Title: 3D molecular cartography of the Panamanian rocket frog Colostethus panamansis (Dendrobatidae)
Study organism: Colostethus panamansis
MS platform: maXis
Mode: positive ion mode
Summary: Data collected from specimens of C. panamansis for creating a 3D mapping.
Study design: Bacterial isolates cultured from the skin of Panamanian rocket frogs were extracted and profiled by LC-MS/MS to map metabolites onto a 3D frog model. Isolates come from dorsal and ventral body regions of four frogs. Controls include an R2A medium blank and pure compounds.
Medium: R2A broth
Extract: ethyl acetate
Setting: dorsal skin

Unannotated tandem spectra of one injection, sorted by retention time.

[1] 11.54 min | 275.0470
144.046;1.000|132.011;0.109|145.044;0.064|143.093;0.057|106.085;0.052|211.102;0.052|109.062;0.046|170.082;0.046|154.977;0.044|233.161;0.044|232.133;0.043|255.173;0.043|138.066;0.038|230.134;0.038|158.094;0.037|144.101;0.036|165.124;0.036|212.161;0.035

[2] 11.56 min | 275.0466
144.043;1.000|116.048;0.109|120.053;0.066|108.084;0.063|106.086;0.057|163.088;0.056|258.184;0.053|228.166;0.052|159.103;0.051|148.079;0.050|145.028;0.050|171.106;0.047|237.069;0.046|173.142;0.044|170.073;0.043|257.277;0.042|223.163;0.041|198.082;0.041

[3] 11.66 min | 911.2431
554.010;1.000|604.540;0.972|605.545;0.529|603.525;0.460|326.064;0.433|911.243;0.232|132.066;0.218|589.509;0.173|606.526;0.135|555.006;0.124|909.404;0.117|709.469;0.117|555.992;0.109|611.499;0.109|909.697;0.108|295.106;0.105|133.088;0.098|686.095;0.089

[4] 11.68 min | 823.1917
554.007;1.000|555.010;0.118|103.077;0.088|823.184;0.078|642.050;0.061|819.392;0.055|194.052;0.046|436.379;0.046|109.102;0.045|120.084;0.044|336.184;0.044|821.359;0.043|428.303;0.043|512.348;0.041|821.433;0.041|119.114;0.041|431.156;0.041|413.065;0.040

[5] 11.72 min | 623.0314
623.032;1.000|540.006;0.790|477.990;0.374|558.016;0.308|393.971;0.170|475.993;0.168|455.986;0.153|413.978;0.121|415.973;0.109|541.006;0.096|331.951;0.087|351.961;0.077|457.984;0.057|395.969;0.056|289.946;0.052|291.934;0.049|353.953;0.045|349.962;0.036

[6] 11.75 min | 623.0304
623.030;1.000|540.008;0.956|477.990;0.454|558.017;0.337|393.969;0.278|475.990;0.241|455.986;0.182|413.976;0.154|415.972;0.136|331.954;0.128|541.010;0.115|351.964;0.080|269.935;0.065|373.966;0.062|289.942;0.061|290.926;0.061|457.981;0.059|353.956;0.059

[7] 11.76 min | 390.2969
390.300;1.000|236.163;0.094|155.120;0.093|231.065;0.085|361.039;0.081|221.104;0.079|132.063;0.078|372.323;0.078|194.027;0.070|223.063;0.070|233.029;0.067|105.068;0.066|152.072;0.066|106.078;0.059|114.053;0.059|149.098;0.059|173.092;0.058|233.105;0.058

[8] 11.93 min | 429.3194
429.320;1.000|245.176;0.106|249.164;0.070|283.115;0.038|182.127;0.035|149.143;0.033|183.131;0.031|190.104;0.031|137.073;0.030|133.102;0.028|320.294;0.028|244.142;0.028|123.121;0.027|129.066;0.026|153.120;0.026|368.244;0.026|141.059;0.025|184.097;0.025

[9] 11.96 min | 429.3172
429.319;1.000|245.173;0.091|130.052;0.085|137.070;0.082|182.126;0.082|237.110;0.065|427.273;0.058|107.086;0.056|387.201;0.055|111.044;0.054|321.104;0.053|123.085;0.052|154.123;0.052|271.177;0.051|220.103;0.050|125.092;0.049|126.058;0.048|96.995;0.048

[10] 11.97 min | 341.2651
341.265;1.000|237.113;0.110|109.103;0.083|282.212;0.074|182.092;0.069|185.069;0.069|297.122;0.067|221.077;0.065|258.285;0.057|294.181;0.057|296.183;0.057|192.983;0.056|167.075;0.056|234.145;0.054|219.163;0.054|295.170;0.054|130.067;0.051|230.139;0.051

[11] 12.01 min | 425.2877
425.285;1.000|122.099;0.067|191.178;0.058|191.071;0.056|422.372;0.054|155.016;0.052|182.080;0.051|319.162;0.051|137.087;0.049|195.123;0.048|261.158;0.047|179.944;0.046|211.097;0.044|137.020;0.044|403.322;0.042|325.190;0.042|366.197;0.042|313.252;0.041

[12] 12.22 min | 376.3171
374.301;1.000|376.315;0.611|149.065;0.129|102.052;0.102|319.191;0.092|209.048;0.089|129.055;0.089|146.068;0.081|105.032;0.076|257.081;0.074|250.071;0.072|123.078;0.070|318.206;0.069|111.050;0.068|166.081;0.067|331.222;0.065|127.082;0.063|299.199;0.063

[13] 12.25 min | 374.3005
374.303;1.000|123.039;0.056|101.020;0.053|280.213;0.050|197.065;0.049|271.060;0.048|120.102;0.048|206.080;0.047|109.091;0.046|259.111;0.046|119.016;0.045|152.115;0.045|160.035;0.044|125.103;0.043|303.120;0.042|209.067;0.041|309.240;0.040|270.100;0.038

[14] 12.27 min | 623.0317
623.033;1.000|540.005;0.939|558.019;0.325|477.988;0.318|475.993;0.201|455.983;0.184|393.971;0.179|415.975;0.166|541.005;0.133|331.954;0.115|413.976;0.106|457.983;0.072|351.954;0.065|373.961;0.054|269.938;0.053|289.946;0.052|478.986;0.049|329.961;0.046

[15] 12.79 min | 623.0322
623.029;1.000|540.007;0.724|477.989;0.435|558.014;0.288|393.973;0.192|475.992;0.192|413.973;0.131|541.010;0.131|415.972;0.125|455.983;0.096|351.959;0.072|331.955;0.069|457.988;0.066|289.940;0.055|494.009;0.055|539.934;0.054|125.995;0.053|353.954;0.048

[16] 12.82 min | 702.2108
355.068;1.000|299.061;0.495|359.027;0.487|223.063;0.414|285.010;0.265|356.070;0.263|371.099;0.247|429.088;0.232|225.043;0.203|360.031;0.169|281.049;0.134|300.065;0.119|301.059;0.110|297.079;0.109|361.027;0.104|226.044;0.099|430.090;0.099|303.018;0.098

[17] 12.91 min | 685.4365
685.440;1.000|359.024;0.172|552.334;0.153|496.261;0.130|497.272;0.115|609.398;0.112|361.021;0.096|682.279;0.095|451.118;0.088|376.305;0.086|125.064;0.080|155.106;0.076|173.122;0.076|283.140;0.072|310.283;0.071|348.257;0.071|148.115;0.068|329.062;0.068

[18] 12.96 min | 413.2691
370.153;1.000|175.112;0.927|170.031;0.781|411.234;0.752|368.249;0.745|277.280;0.708|351.106;0.693|301.161;0.657|194.041;0.650|394.333;0.621|411.300;0.621|305.141;0.613|173.083;0.584|301.135;0.584|355.138;0.562|181.058;0.548|273.987;0.540|366.245;0.540

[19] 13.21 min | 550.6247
207.027;1.000|511.187;0.824|532.228;0.765|131.009;0.750|548.231;0.713|181.021;0.684|285.014;0.676|484.170;0.676|308.026;0.669|225.043;0.654|192.043;0.647|257.194;0.632|100.077;0.625|280.100;0.603|351.165;0.588|458.298;0.581|470.214;0.581|494.235;0.573

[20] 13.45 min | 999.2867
355.070;1.000|371.104;0.527|299.063;0.464|359.031;0.376|429.089;0.365|356.071;0.341|373.092;0.185|372.102;0.178|445.120;0.177|430.091;0.171|357.067;0.166|300.064;0.143|360.030;0.130|361.025;0.104|223.066;0.103|281.051;0.102|225.044;0.094|239.097;0.087

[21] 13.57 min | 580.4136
580.418;1.000|578.651;0.082|380.235;0.080|299.307;0.068|562.398;0.068|194.025;0.056|167.103;0.053|163.152;0.051|299.200;0.050|382.203;0.049|301.169;0.048|161.099;0.047|511.499;0.046|185.157;0.046|207.066;0.045|302.156;0.045|301.012;0.044|171.061;0.043

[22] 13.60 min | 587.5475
587.545;1.000|340.243;0.163|585.364;0.136|585.480;0.095|281.166;0.088|569.466;0.088|585.531;0.084|139.020;0.084|177.161;0.080|202.129;0.079|258.983;0.078|549.172;0.077|469.184;0.075|497.352;0.075|198.030;0.074|331.291;0.073|528.273;0.073|368.059;0.072

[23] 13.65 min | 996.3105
355.069;1.000|371.103;0.365|299.058;0.309|359.023;0.266|445.116;0.213|356.067;0.170|429.083;0.157|297.083;0.144|373.094;0.127|284.999;0.114|167.055;0.102|357.060;0.090|357.089;0.088|301.072;0.087|223.067;0.078|372.105;0.073|448.108;0.072|341.017;0.068

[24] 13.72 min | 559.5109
559.518;1.000|247.016;0.135|230.028;0.090|340.249;0.085|194.018;0.083|557.454;0.062|267.168;0.061|309.165;0.058|200.955;0.053|205.117;0.052|280.947;0.050|441.166;0.049|247.146;0.048|377.198;0.048|123.082;0.047|197.081;0.047|336.163;0.047|135.081;0.046

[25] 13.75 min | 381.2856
381.283;1.000|336.231;0.521|291.171;0.483|234.106;0.264|279.172;0.154|180.098;0.137|267.063;0.126|292.172;0.124|337.237;0.099|293.191;0.098|321.117;0.091|109.075;0.088|338.202;0.086|225.972;0.076|166.058;0.074|209.082;0.074|179.096;0.072|206.121;0.071

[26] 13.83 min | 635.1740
329.080;1.000|180.025;0.135|198.040;0.130|199.040;0.102|287.062;0.096|331.077;0.092|351.060;0.082|159.119;0.080|322.170;0.078|330.083;0.069|121.115;0.067|223.015;0.063|189.109;0.062|177.110;0.060|194.014;0.060|400.010;0.059|402.132;0.058|373.043;0.058

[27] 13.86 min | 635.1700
329.077;1.000|198.037;0.272|194.017;0.155|330.077;0.132|373.051;0.111|172.037;0.107|180.025;0.072|331.068;0.071|124.080;0.069|209.993;0.064|181.017;0.057|133.082;0.053|351.069;0.050|363.141;0.049|633.158;0.048|577.317;0.047|302.173;0.046|288.042;0.045

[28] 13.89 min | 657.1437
194.022;1.000|351.060;0.693|352.061;0.296|329.079;0.177|289.051;0.127|201.017;0.109|333.057;0.092|353.052;0.074|429.207;0.068|335.191;0.063|133.081;0.060|258.026;0.056|335.049;0.056|195.099;0.055|425.184;0.055|606.359;0.054|334.043;0.053|357.932;0.052

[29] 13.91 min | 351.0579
194.022;1.000|263.039;0.116|202.027;0.107|201.030;0.104|241.055;0.086|333.042;0.084|264.046;0.063|195.024;0.059|289.052;0.054|351.054;0.054|199.144;0.052|194.058;0.051|305.168;0.049|192.008;0.048|195.078;0.048|293.135;0.048|221.993;0.047|219.070;0.045

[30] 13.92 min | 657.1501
351.059;1.000|194.021;0.980|333.044;0.214|201.020;0.162|329.070;0.132|195.020;0.104|196.017;0.101|655.424;0.099|352.069;0.093|373.052;0.084|654.921;0.080|104.024;0.079|479.001;0.075|184.980;0.075|347.061;0.072|596.154;0.072|197.075;0.068|330.090;0.066
